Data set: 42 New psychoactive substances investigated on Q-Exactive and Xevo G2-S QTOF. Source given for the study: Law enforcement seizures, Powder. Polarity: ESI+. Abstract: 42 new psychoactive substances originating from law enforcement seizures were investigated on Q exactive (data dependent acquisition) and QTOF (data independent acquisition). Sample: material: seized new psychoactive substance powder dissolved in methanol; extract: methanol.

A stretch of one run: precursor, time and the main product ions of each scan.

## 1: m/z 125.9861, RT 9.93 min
mass, Rel. Int.
81.0713, 9
84.9611, 4
106.0666, 9
109.0770, 4
124.0405, 5
124.0778, 19
124.0872, 100

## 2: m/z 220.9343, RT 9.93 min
mass, Rel. Int.
55.9531, 6
59.0504, 12
61.0441, 6
84.0586, 8
84.9610, 13
87.0456, 100
90.9779, 18
92.8802, 8
111.9697, 11
122.1285, 7

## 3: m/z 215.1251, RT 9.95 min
mass, Rel. Int.
57.0711, 1
58.0485, 1
81.0718, 2
83.0505, 5
84.9613, 6
88.0772, 8
92.1146, 2
92.1197, 2
92.9513, 6
93.0662, 1
93.0716, 2
97.0668, 1
99.0454, 1
105.9704, 1
111.0456, 8
121.1027, 2
123.0813, 1
129.0563, 2
140.9476, 1
155.0704, 10
163.1140, 2
167.1097, 1
172.9148, 1
173.0836, 8
181.1251, 8
199.1344, 2
213.1121, 1
215.1256, 100

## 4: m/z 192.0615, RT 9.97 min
mass, Rel. Int.
59.0500, 13
82.0145, 6
86.9942, 7
100.0249, 15
105.0037, 8
110.0104, 13
118.0352, 5
128.0194, 100
129.0221, 15
130.0185, 11
146.0299, 21
151.0353, 9

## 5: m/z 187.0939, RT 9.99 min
mass, Rel. Int.
62.9302, 6
67.0558, 4
83.0870, 8
84.9605, 67
88.0231, 26
92.1174, 7
93.0710, 5
95.0871, 6
101.0612, 4
102.9717, 8
105.0716, 4
107.0873, 19
109.0664, 5
121.9664, 31
122.9624, 13
123.9662, 18
125.0977, 6
135.0817, 9
144.9835, 6
146.9821, 7
149.0982, 5
153.0911, 49
159.0709, 9
164.9834, 100
167.1089, 6
171.1037, 9
185.1174, 6
187.0945, 56

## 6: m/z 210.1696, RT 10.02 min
mass, Rel. Int.
84.9604, 100
88.9532, 10
102.9708, 18
120.9811, 5
125.9865, 13
143.9970, 25
162.0074, 4

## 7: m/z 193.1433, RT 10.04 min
mass, Rel. Int.
59.0500, 16
82.0145, 6
86.9943, 9
89.0613, 6
100.0249, 18
105.0038, 9
110.0105, 12
118.0353, 5
128.0195, 100
129.0223, 18
130.0187, 21
146.0299, 22
147.0333, 4
148.0274, 5
151.0354, 10

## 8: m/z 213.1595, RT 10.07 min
mass, Rel. Int.
81.0713, 5
83.0868, 6
84.9604, 65
88.0764, 66
88.9532, 100
95.0869, 12
102.9720, 15
106.9649, 16
109.1019, 5
125.9878, 7
129.9805, 12
135.1183, 15
141.0022, 4
143.9974, 23
147.9900, 24
166.0022, 5
171.1513, 5
177.1292, 5
195.1408, 16
213.1632, 21

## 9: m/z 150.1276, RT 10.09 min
mass, Rel. Int.
73.0661, 4
82.0145, 6
86.9943, 9
89.0603, 62
100.0249, 21
105.0039, 13
110.0102, 4
118.0352, 7
128.0195, 52
129.0226, 5
134.0617, 6
146.0298, 13
150.1278, 100

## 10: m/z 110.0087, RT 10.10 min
mass, Rel. Int.
67.0554, 18
69.0461, 33
69.0715, 9
70.0664, 14
81.0714, 13
108.0814, 100

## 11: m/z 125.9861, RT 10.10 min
mass, Rel. Int.
81.0714, 14
83.0616, 5
84.9610, 5
106.0662, 7
124.0776, 20
124.0886, 100

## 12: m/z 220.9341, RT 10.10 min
mass, Rel. Int.
59.0504, 13
64.9571, 5
84.9610, 25
87.0447, 100
90.9782, 35
99.0460, 7
103.0078, 7
111.9701, 6
116.1020, 6

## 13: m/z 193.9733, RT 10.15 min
mass, Rel. Int.
59.0500, 25
68.9836, 4
82.0153, 9
86.9943, 13
88.9917, 5
89.0613, 16
100.0249, 23
101.0270, 5
102.0224, 9
105.0037, 15
107.0026, 4
110.0104, 11
112.0081, 5
118.0354, 8
128.0194, 100
129.0224, 27
130.0186, 38
146.0299, 20
147.0332, 8
148.0293, 8
151.0353, 10

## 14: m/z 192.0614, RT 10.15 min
mass, Rel. Int.
59.0500, 13
82.0144, 5
86.9943, 7
100.0249, 16
105.0037, 7
110.0090, 14
118.0352, 5
128.0194, 100
129.0222, 15
130.0184, 10
146.0299, 22
151.0354, 10

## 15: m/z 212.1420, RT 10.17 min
mass, Rel. Int.
59.0503, 9
81.0713, 5
84.9604, 56
86.9568, 5
88.0763, 47
88.9532, 100
95.0872, 9
102.9714, 5
106.9649, 14
125.9881, 5
129.9805, 9
135.1182, 4
143.9968, 17
147.9918, 21
171.1513, 5
195.1398, 7
212.1435, 75

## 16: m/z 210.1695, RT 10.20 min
mass, Rel. Int.
84.9603, 100
88.9531, 9
102.9707, 17
120.9811, 4
125.9864, 14
143.9968, 24

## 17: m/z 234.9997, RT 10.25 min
mass, Rel. Int.
56.0156, 5
59.0504, 12
87.0453, 11
101.0602, 100
111.0454, 10
152.9493, 41
155.0718, 13
170.9577, 87
172.9805, 10
173.0829, 10
191.0251, 7
192.0829, 7
193.9749, 7
194.0966, 59
217.1078, 51

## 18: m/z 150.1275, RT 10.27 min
mass, Rel. Int.
68.9836, 5
82.0154, 6
86.9934, 7
89.0603, 58
100.0248, 23
105.0039, 12
110.0097, 3
118.0366, 9
128.0195, 49
129.0223, 5
134.0621, 6
135.1056, 4
146.0299, 15
148.1141, 6
150.1279, 100

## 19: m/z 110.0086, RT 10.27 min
mass, Rel. Int.
65.0486, 8
67.0556, 24
69.0460, 22
70.0665, 15
78.9535, 10
79.0551, 10
82.0665, 10
108.0825, 100

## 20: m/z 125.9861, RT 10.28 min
mass, Rel. Int.
81.0714, 11
84.9611, 9
106.0666, 9
124.0778, 18
124.0871, 100

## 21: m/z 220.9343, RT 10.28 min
mass, Rel. Int.
59.0506, 7
84.9608, 11
87.0448, 100
90.9783, 15

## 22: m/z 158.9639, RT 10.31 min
mass, Rel. Int.
58.0749, 5
59.0504, 9
72.0459, 27
72.0822, 59
75.0572, 5
90.9773, 100
92.1177, 10
95.0871, 28
102.0926, 7
114.0679, 7
157.0864, 9
157.1353, 10

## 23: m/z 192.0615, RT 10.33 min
mass, Rel. Int.
59.0500, 14
82.0145, 5
86.9942, 8
100.0248, 17
105.0037, 9
110.0090, 12
118.0353, 6
128.0194, 100
129.0204, 16
130.0168, 11
146.0299, 24
147.0311, 5
151.0353, 12

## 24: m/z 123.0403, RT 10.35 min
mass, Rel. Int.
56.9663, 27
70.0140, 7
79.0195, 91
79.0557, 5
81.0714, 17
83.0619, 13
88.0248, 100
95.0872, 5
96.0460, 6
97.0297, 7
106.0668, 30

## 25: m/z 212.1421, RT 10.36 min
mass, Rel. Int.
59.0504, 5
81.0711, 6
84.9604, 49
86.9573, 4
87.9572, 5
88.0764, 55
88.9533, 100
93.0713, 5
95.0867, 9
102.9715, 5
106.9638, 23
107.0869, 4
129.9806, 9
135.1183, 4
143.9989, 15
147.9899, 25
171.1508, 5
212.1436, 76

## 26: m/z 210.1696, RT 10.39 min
mass, Rel. Int.
84.9604, 100
88.9533, 9
102.9708, 18
120.9826, 5
125.9865, 14
143.9970, 24

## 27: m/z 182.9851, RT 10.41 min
mass, Rel. Int.
56.9661, 7
60.9589, 4
71.0504, 4
72.9384, 4
81.0709, 5
84.9604, 100
95.0506, 5
95.0872, 17
98.9848, 62
99.0451, 4
102.9719, 14
103.0761, 5
107.0868, 4
113.9641, 33
116.9739, 5
117.9813, 6
121.1025, 7
123.0822, 22
125.0609, 5
125.9873, 4
127.0174, 22
131.9761, 19
143.9973, 30
155.0483, 7
159.9714, 8
167.1089, 5

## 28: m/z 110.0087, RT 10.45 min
mass, Rel. Int.
67.0554, 30
69.0461, 42
70.0663, 16
81.0711, 9
108.0811, 100

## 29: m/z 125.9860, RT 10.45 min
mass, Rel. Int.
81.0710, 8
84.9610, 9
106.0667, 12
124.0777, 18
124.0872, 100

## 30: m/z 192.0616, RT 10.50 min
mass, Rel. Int.
59.0500, 14
82.0145, 6
86.9943, 7
100.0249, 17
105.0037, 8
110.0104, 12
118.0352, 5
128.0195, 100
129.0222, 16
130.0186, 12
146.0299, 24
151.0354, 9

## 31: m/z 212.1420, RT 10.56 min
mass, Rel. Int.
59.0503, 5
83.0867, 4
84.9604, 54
88.0763, 49
88.9532, 100
93.0710, 5
95.0867, 4
99.0455, 4
102.9717, 10
106.9637, 19
129.9807, 11
135.1183, 4
143.9986, 15
147.9896, 20
171.1507, 10
212.1433, 90

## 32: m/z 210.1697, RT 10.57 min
mass, Rel. Int.
84.9604, 100
88.9532, 9
102.9708, 16
125.9865, 12
143.9969, 21

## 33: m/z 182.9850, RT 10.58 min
mass, Rel. Int.
84.9604, 100
95.0871, 20
98.9847, 67
99.0455, 7
102.9720, 17
103.0766, 7
107.0868, 6
113.9640, 34
118.9686, 6
120.9819, 5
121.1029, 20
123.0821, 19
125.0608, 7
125.9872, 7
127.0172, 18
131.9757, 6
141.9598, 5
143.9984, 20
155.0481, 7
165.0931, 4
167.1079, 5

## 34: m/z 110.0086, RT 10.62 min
mass, Rel. Int.
67.0555, 13
69.0460, 36
70.0665, 13
74.9094, 7
80.9516, 9
108.0812, 100

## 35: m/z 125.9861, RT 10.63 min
mass, Rel. Int.
81.0710, 8
84.9609, 4
106.0666, 9
124.0778, 19
124.0871, 100

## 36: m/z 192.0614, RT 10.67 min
mass, Rel. Int.
59.0500, 13
82.0144, 5
86.9942, 6
100.0248, 15
105.0037, 7
110.0090, 13
118.0353, 4
128.0194, 100
129.0206, 15
130.0168, 11
146.0298, 21
151.0353, 9

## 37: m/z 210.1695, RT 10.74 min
mass, Rel. Int.
84.9604, 100
85.9638, 4
88.9532, 9
102.9707, 16
120.9811, 5
125.9864, 13
143.9969, 24

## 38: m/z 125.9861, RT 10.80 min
mass, Rel. Int.
106.0665, 10
124.0409, 10
124.0778, 24
124.0887, 100

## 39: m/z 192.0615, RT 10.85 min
mass, Rel. Int.
59.0500, 14
82.0152, 5
86.9942, 8
100.0248, 17
105.0037, 7
110.0090, 11
118.0352, 5
128.0194, 100
129.0221, 15
130.0167, 12
146.0298, 23
151.0353, 11

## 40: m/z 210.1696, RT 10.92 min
mass, Rel. Int.
84.9603, 100
88.9532, 9
102.9707, 17
125.9865, 14
143.9969, 24

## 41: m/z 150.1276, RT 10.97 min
mass, Rel. Int.
73.0659, 3
82.0153, 4
86.9943, 6
89.0603, 54
100.0249, 15
105.0038, 9
110.0102, 3
118.0353, 8
128.0194, 40
129.0215, 3
134.0602, 5
146.0301, 10
148.1144, 5
150.1278, 100

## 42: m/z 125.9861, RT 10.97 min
mass, Rel. Int.
81.0712, 5
106.0667, 8
124.0402, 7
124.0777, 22
124.0886, 100

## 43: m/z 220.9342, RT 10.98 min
mass, Rel. Int.
82.9640, 5
84.9613, 7
87.0448, 100
90.9779, 22

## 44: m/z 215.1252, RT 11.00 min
mass, Rel. Int.
55.0554, 1
55.9738, 1
55.9845, 1
81.0714, 1
83.0504, 2
84.9611, 2
88.0771, 7
92.1188, 1
92.9512, 3
93.0713, 2
95.0868, 2
99.0013, 1
99.0455, 1
101.0611, 2
111.0457, 7
121.1029, 2
129.0564, 1
135.1184, 3
153.1294, 1
155.0705, 9
158.0283, 1
163.1137, 2
173.0812, 11
181.1245, 5
199.1359, 2
215.1256, 100

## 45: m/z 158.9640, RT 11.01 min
mass, Rel. Int.
59.0503, 10
72.0458, 24
72.0822, 29
90.9773, 100
95.0872, 13
97.0660, 6
100.1134, 10
102.0928, 13
111.0817, 6
114.0928, 6
157.0863, 14
157.1354, 8

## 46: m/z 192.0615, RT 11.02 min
mass, Rel. Int.
59.0500, 17
68.9830, 4
82.0145, 7
86.9942, 11
100.0248, 22
105.0037, 11
110.0090, 14
118.0352, 7
128.0194, 100
129.0222, 14
130.0168, 11
146.0298, 21
151.0354, 10

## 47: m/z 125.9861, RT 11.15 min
mass, Rel. Int.
81.0713, 7
106.0665, 8
124.0778, 14
124.0871, 100

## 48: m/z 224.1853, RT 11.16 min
mass, Rel. Int.
90.9773, 100
93.0711, 4
95.0867, 6
100.1131, 5
107.0869, 5
109.1025, 6
113.9655, 13
116.9731, 4
117.9801, 26
149.1347, 4
158.9664, 12
161.9719, 12

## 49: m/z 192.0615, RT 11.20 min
mass, Rel. Int.
59.0500, 18
82.0145, 9
86.9933, 10
100.0249, 24
105.0038, 8
110.0091, 13
118.0352, 7
128.0194, 100
129.0221, 17
130.0168, 11
146.0299, 20
151.0352, 14

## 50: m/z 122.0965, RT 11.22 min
mass, Rel. Int.
122.0967, 100

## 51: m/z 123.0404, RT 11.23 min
mass, Rel. Int.
79.0190, 43
79.0554, 29
81.0711, 30
83.0619, 69
106.0659, 100
